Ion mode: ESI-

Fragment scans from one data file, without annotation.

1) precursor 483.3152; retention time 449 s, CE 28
483.3152, 100
53.7031, 5
96.9591, 2
53.7002, 2

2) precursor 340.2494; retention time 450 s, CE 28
340.2487, 100
297.2403, 11
91.0391, 10
312.2539, 9

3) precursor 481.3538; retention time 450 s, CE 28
255.2328, 100
152.9949, 9
53.7031, 6

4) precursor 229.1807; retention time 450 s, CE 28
59.0129, 100
182.9541, 52
229.1805, 44
184.9497, 29
210.9492, 12
138.9639, 10
181.8967, 7

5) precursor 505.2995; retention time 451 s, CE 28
505.3010, 100
96.9591, 7
56.1460, 4
56.1429, 2
56.2575, 1

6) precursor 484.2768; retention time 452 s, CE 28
255.2328, 100
256.2363, 18
152.9951, 11
227.0329, 3

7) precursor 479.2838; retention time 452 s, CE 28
479.2840, 100
53.2552, 4
96.9592, 4
53.2523, 2
53.3667, 1
477.2671, 1

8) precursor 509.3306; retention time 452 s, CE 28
509.3366, 100
96.9591, 49
507.3147, 43
311.1322, 10
477.2680, 9
227.2013, 6
393.2115, 3
478.2707, 2
379.1965, 2

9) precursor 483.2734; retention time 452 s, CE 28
481.2989, 100
255.2328, 73
96.9591, 20
256.2367, 12

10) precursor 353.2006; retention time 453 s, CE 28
353.2002, 100
96.9591, 17

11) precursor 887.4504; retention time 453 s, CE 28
559.1886, 100
841.4471, 56
89.0235, 55
281.2486, 37
71.0129, 32
101.0234, 28
119.0342, 26
842.4523, 25
113.0235, 24

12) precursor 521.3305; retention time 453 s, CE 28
521.3312, 100
96.9591, 7
57.9273, 4
519.3160, 4
57.9240, 2
58.0388, 1

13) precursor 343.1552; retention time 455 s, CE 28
343.1552, 100
299.1651, 18

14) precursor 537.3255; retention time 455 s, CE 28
537.3287, 100
96.9591, 40
535.3481, 4
535.3228, 4
79.9564, 2

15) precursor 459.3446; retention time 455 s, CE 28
413.3390, 100
415.3544, 46
414.3431, 27
157.0973, 20

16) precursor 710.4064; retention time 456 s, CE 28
350.2370, 100
710.4065, 35
351.2403, 17

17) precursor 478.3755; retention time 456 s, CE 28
61.9875, 100
432.3693, 67

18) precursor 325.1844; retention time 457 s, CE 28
325.1841, 100
183.0110, 4

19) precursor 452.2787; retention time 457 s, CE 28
255.2327, 100
452.2781, 29
256.2362, 18

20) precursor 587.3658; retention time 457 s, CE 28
293.1792, 100
294.1825, 14
96.9591, 10
295.1758, 2

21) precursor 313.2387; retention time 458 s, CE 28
313.2383, 100
83.0492, 16

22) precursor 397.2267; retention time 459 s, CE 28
397.2269, 100
96.9592, 19
395.2269, 2

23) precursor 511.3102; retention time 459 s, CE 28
511.3099, 100
96.9591, 15
56.8138, 4

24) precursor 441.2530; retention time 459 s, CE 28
441.2531, 100
96.9591, 18
122.9747, 2

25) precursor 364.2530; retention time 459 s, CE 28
364.2528, 100
79.9561, 3

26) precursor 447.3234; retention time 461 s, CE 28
447.3229, 100
167.0818, 61
296.2593, 46
150.0552, 26
123.0112, 11
138.0553, 11
139.1121, 10
297.2632, 8

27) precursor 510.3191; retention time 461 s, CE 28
61.9874, 100
125.0347, 6

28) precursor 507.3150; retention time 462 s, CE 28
507.3167, 100
96.9591, 20
281.2484, 4
79.9564, 3
505.3138, 2
227.2018, 2
229.0170, 1

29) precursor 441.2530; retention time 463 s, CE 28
441.2528, 100
96.9591, 17

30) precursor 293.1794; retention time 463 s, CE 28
293.1791, 100
96.9591, 32

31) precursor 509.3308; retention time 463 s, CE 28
509.3334, 100
96.9592, 31
507.3162, 27
227.2014, 10
465.3714, 3
477.2675, 3
463.2924, 2

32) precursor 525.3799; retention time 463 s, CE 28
479.3743, 100
241.2171, 51
480.3775, 32
525.3793, 31
242.2202, 12
389.3058, 10

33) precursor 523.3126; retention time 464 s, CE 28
479.3740, 100
241.2169, 66
521.3315, 17
403.3221, 12
523.3176, 11

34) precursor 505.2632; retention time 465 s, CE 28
505.2600, 100
79.9564, 33
229.0172, 26
149.0601, 8
96.9591, 8
163.0064, 2
165.0552, 2
230.0205, 2
80.9643, 2

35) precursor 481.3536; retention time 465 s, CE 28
255.2324, 100
479.3724, 46

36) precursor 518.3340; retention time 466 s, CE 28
241.2173, 100

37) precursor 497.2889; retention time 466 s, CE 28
269.2484, 100
497.2879, 42
270.2518, 17
152.9949, 10
495.3726, 3
449.3274, 3
171.9829, 2

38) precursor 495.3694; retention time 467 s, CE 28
269.2484, 100
61.9874, 20
152.9949, 10
495.3713, 9

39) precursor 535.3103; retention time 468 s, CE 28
535.3091, 100
96.9591, 15

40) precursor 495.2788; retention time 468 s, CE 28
495.2731, 100
96.9591, 33
493.2935, 13
449.3285, 10
269.2485, 7
55.0326, 4
331.2280, 4
450.3335, 3
55.0296, 3
98.9550, 2

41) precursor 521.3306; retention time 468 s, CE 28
521.3315, 100
96.9591, 13
57.9273, 4
519.3208, 4
79.9564, 2
57.9241, 2
353.1789, 2
241.2171, 2
58.0388, 1
491.2840, 1

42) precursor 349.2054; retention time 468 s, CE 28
349.2053, 100
79.9564, 51

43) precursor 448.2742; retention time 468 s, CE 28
123.0112, 100
448.2733, 62
74.9901, 32
324.2543, 22
59.0129, 21
280.2643, 10
237.2222, 10
71.0129, 10
96.9591, 5
325.2570, 5
347.2251, 4

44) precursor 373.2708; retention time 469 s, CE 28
115.0503, 100
327.2653, 35
73.0397, 26

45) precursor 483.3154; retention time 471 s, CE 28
483.3150, 100
53.7031, 5
53.7002, 2

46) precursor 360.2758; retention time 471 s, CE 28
314.2702, 100
84.0446, 25

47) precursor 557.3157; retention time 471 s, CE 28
557.3154, 100
96.9591, 61
61.9258, 4
79.9564, 4
61.9222, 2

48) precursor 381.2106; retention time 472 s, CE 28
381.2094, 100
96.9591, 19

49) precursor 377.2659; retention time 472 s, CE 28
61.9874, 100
375.2906, 74

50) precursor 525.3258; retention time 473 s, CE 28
523.3459, 100
525.3268, 84
96.9591, 14
241.2174, 5

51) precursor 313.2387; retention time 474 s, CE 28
313.2383, 100
